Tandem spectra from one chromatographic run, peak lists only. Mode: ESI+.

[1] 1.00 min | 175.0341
# MZ,Relative intensity
55.9351,128
88.9688,127
92.9007,63
97.0079,271
106.9921,709
107.9508,99
125.0025,1000
125.9606,66
128.9507,812
133.9269,58
135.9451,219
146.9612,255
148.9771,59
151.9372,117
153.9557,121
158.0026,355
158.9614,92
175.0336,209

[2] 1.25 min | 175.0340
# MZ,Relative intensity
55.9351,141
70.9586,71
88.9689,151
97.0079,205
106.9922,737
125.0025,1000
125.9613,71
126.9557,81
128.9507,641
135.9451,239
146.0598,434
146.9611,320
147.0633,91
151.9372,75
153.9557,121
158.0026,428
158.9612,92
175.0340,329

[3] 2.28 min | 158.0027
# MZ,Relative intensity
55.9351,352
72.0814,70
72.9377,122
78.9975,121
88.9688,88
90.9481,180
90.9771,141
97.0079,420
106.9922,871
107.9506,101
113.9638,553
125.0025,1000
125.9611,69
128.9508,542
131.9742,219
135.9453,264
146.9612,204
153.9558,121

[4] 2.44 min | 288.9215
# MZ,Relative intensity
79.8826,47
87.9053,50
90.9770,1000
96.8719,47
152.0145,55
152.9636,48
159.9429,58
164.9204,192
185.1344,53
202.1076,77
205.0901,51
220.9345,298
238.8982,51
258.8376,50

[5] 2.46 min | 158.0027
# MZ,Relative intensity
55.9351,364
72.0814,99
72.9377,114
78.9975,159
90.9480,135
90.9770,234
97.0079,449
98.0967,78
106.9921,835
107.9506,96
111.9686,69
113.9638,543
125.0025,1000
128.9507,535
131.9741,218
135.9452,221
146.9610,175
153.9557,92

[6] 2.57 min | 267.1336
# MZ,Relative intensity
80.9483,1000
88.1098,355
102.9530,292
105.0337,527
148.8062,344
165.1897,286
167.2066,317

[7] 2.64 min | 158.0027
# MZ,Relative intensity
55.9351,272
72.0813,115
72.9376,106
78.9975,135
88.9688,78
90.9481,120
90.9770,234
97.0079,416
98.0968,108
106.9921,778
107.9507,100
113.9638,422
125.0025,1000
125.9609,84
128.9507,449
131.9741,179
135.9452,227
146.9611,142

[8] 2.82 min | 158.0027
# MZ,Relative intensity
55.9351,290
72.0814,146
72.9377,95
78.9976,108
88.9689,61
90.9481,124
90.9770,272
97.0079,460
98.0967,90
106.9922,682
107.9507,91
113.9638,417
125.0025,1000
125.9610,62
128.9507,421
131.9740,164
135.9453,232
146.9611,139

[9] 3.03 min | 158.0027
# MZ,Relative intensity
55.9351,259
72.0813,160
72.9377,114
78.9975,118
88.9689,78
90.9481,101
90.9770,316
97.0079,479
98.0967,147
106.9922,940
107.9508,98
113.9638,396
125.0025,1000
125.9610,76
128.9507,434
131.9741,193
135.9452,236
146.9613,148

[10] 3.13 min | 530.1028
# MZ,Relative intensity
62.9824,49
104.9926,52
116.9923,39
144.0031,46
164.8219,29
221.0023,59
310.0801,36
311.0849,41
331.7138,29
332.0885,35
354.0487,66
354.0705,1000
355.0740,209
363.0095,29
364.3747,29
425.8102,30
471.7982,31
530.1029,176

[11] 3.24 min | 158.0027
# MZ,Relative intensity
55.9351,238
70.0657,64
72.0813,222
72.9377,90
78.9975,181
88.9688,54
90.9481,109
90.9770,467
97.0079,429
98.0967,111
106.9921,896
107.9506,78
113.9638,341
125.0025,1000
128.9507,338
131.9741,224
135.9452,172
146.9612,132

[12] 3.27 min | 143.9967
# MZ,Relative intensity
55.0550,29
58.0658,46
72.0813,197
84.9601,573
85.0764,41
97.0079,33
98.0603,36
98.0967,40
100.1124,1000
101.1156,54
102.9705,128
103.9559,69
114.1152,351
115.1188,30
120.0236,177
120.9809,40
121.9661,275
122.0193,55

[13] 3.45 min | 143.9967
# MZ,Relative intensity
56.9655,24
58.0659,46
62.9297,36
72.0813,152
84.9601,453
85.0764,42
98.0604,28
98.0968,33
100.1124,1000
101.1156,34
102.9705,101
103.9559,61
114.1153,322
115.1187,28
120.0237,115
120.9809,37
121.9662,240
122.0193,51

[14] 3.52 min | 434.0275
# MZ,Relative intensity
60.9033,74
71.9826,102
80.9487,62
81.9551,56
90.9770,317
158.9643,70
220.9348,100
288.9210,82
304.7624,78
354.0708,1000
355.0737,243
434.0272,131

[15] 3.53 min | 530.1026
# MZ,Relative intensity
62.9823,84
104.9925,266
118.1268,70
118.9717,468
158.0917,72
178.9924,230
237.0417,86
245.2761,67
256.2718,69
276.8213,85
316.8043,77
354.0708,1000
355.0740,224
368.0842,76
431.2674,77
463.3073,80
487.8558,79
521.0985,79

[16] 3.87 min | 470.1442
# MZ,Relative intensity
52.9778,44
54.9002,41
69.9396,53
82.9452,62
102.0997,68
103.0544,139
157.2013,64
234.0910,226
276.1013,1000
277.1051,227
289.7522,58
294.1116,855
295.1152,196
450.7835,67
452.1328,153
453.1371,125
462.4156,62
470.1436,103

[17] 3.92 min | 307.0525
# MZ,Relative intensity
54.9356,30
85.0653,53
91.0919,35
105.0338,42
121.0283,40
198.0909,75
205.1766,34
208.8109,38
226.0859,119
248.0706,196
263.0934,99
264.1013,1000
280.0958,79
290.0805,53

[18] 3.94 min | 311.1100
# MZ,Relative intensity
101.0235,19
103.0544,468
104.0577,79
117.0699,32
119.0491,823
120.0444,91
120.0524,148
133.0646,45
183.0802,18
211.0748,21
222.0909,192
223.0942,74
250.0856,378
251.0891,146
292.0961,1000
293.0994,498
294.1021,64
311.1100,559

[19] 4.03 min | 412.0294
# MZ,Relative intensity
54.0404,39
59.0876,39
80.9484,173
82.9453,74
90.9770,205
158.9637,55
216.9225,54
218.9195,86
310.1622,53
320.0655,57
330.8134,55
354.0706,1000
355.0743,182
387.0244,49
398.4420,54

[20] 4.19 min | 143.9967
# MZ,Relative intensity
55.0550,35
58.0659,28
62.9297,98
72.0813,169
79.0185,32
84.9601,280
88.0236,24
97.0079,20
98.0969,28
100.1124,1000
101.1159,30
102.9705,82
103.9558,184
114.1153,158
116.9723,19
120.0237,83
120.9808,26
121.9662,608

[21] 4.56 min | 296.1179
# MZ,Relative intensity
103.0544,582
104.0577,457
105.0610,31
117.0698,40
118.0731,35
206.0959,53
207.0993,194
208.1028,36
234.0907,65
235.0941,352
236.0974,75
276.1012,29
277.1046,1000
278.1074,277
279.1103,24
296.1178,241

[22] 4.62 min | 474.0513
# MZ,Relative intensity
60.0351,59
66.0439,60
80.9483,129
90.9770,153
107.9242,59
293.1398,77
318.3163,68
333.0875,88
338.0756,1000
339.0790,128
407.9216,76
413.9614,73
454.4084,80
455.2156,75
472.0292,73

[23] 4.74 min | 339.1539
# MZ,Relative intensity
62.9826,53
64.9779,54
80.9484,148
82.9454,136
90.9769,510
135.0024,67
204.9569,178
229.7604,71
233.8606,55
237.2288,64
240.8600,65
243.8941,54
305.9572,57
309.7066,57
339.1535,1000

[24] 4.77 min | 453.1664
# MZ,Relative intensity
59.0182,44
61.9767,43
68.0456,51
71.9032,46
80.9483,108
89.0602,68
90.9769,257
108.8596,53
145.9656,49
154.9583,57
185.8993,55
223.9816,50
239.1490,54
329.0736,60
331.0338,46
413.2653,64
427.3513,69
453.1667,1000

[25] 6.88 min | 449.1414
# MZ,Relative intensity
60.0832,44
76.9702,56
80.9483,51
90.9770,1000
95.0862,63
110.1004,55
141.1272,106
184.8885,76
185.0028,62
195.8732,61
283.2625,146
301.2110,91
315.1559,59
422.7359,68
444.9389,67

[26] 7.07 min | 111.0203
# MZ,Relative intensity
57.9355,32
69.0454,42
70.0293,46
70.0657,108
72.9377,31
83.0609,65
87.0044,544
88.0046,1000
89.0023,420
96.0095,60
97.0098,623
98.0075,328
102.0852,25
106.0151,39

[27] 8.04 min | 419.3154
# MZ,Relative intensity
57.0706,265
65.0635,26
65.9406,28
71.0861,693
72.0895,45
78.0058,31
85.1017,363
149.0232,1000
150.0265,101
187.1373,31
200.7819,37

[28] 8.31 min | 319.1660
# MZ,Relative intensity
65.9234,7
80.0020,7
81.0554,7
90.9770,85
98.0871,9
107.9672,13
164.0728,10
182.8942,36
184.8887,663
213.1128,13
238.1085,9
252.8759,94
278.1387,13
289.7638,9
316.7811,8
319.1659,1000

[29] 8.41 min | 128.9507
# MZ,Relative intensity
72.9376,11
77.9992,68
84.0449,11
84.0812,17
85.0401,10
86.0068,65
87.0044,1000
88.9530,27
96.0096,134
98.0138,14
110.0202,14
111.9685,46
112.9669,42
113.9638,725

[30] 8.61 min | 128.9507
# MZ,Relative intensity
72.9376,11
77.9992,62
84.0448,12
84.0812,17
86.0068,62
87.0044,1000
88.9529,12
96.0096,124
97.0079,24
110.0202,10
111.9685,56
113.9638,761

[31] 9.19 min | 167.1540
# MZ,Relative intensity
84.9601,1000
100.0244,12
102.9705,201
118.0349,13
120.9808,95
123.9640,10
125.9862,38
128.0191,70
143.9666,24
143.9966,67
146.0294,49
167.1539,426

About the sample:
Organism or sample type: Homo sapiens
MS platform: Q Exactive
Study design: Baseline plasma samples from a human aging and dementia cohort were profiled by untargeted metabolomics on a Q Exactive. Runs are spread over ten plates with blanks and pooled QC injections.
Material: blood plasma
Project: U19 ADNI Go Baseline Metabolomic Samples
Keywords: plasma
MassIVE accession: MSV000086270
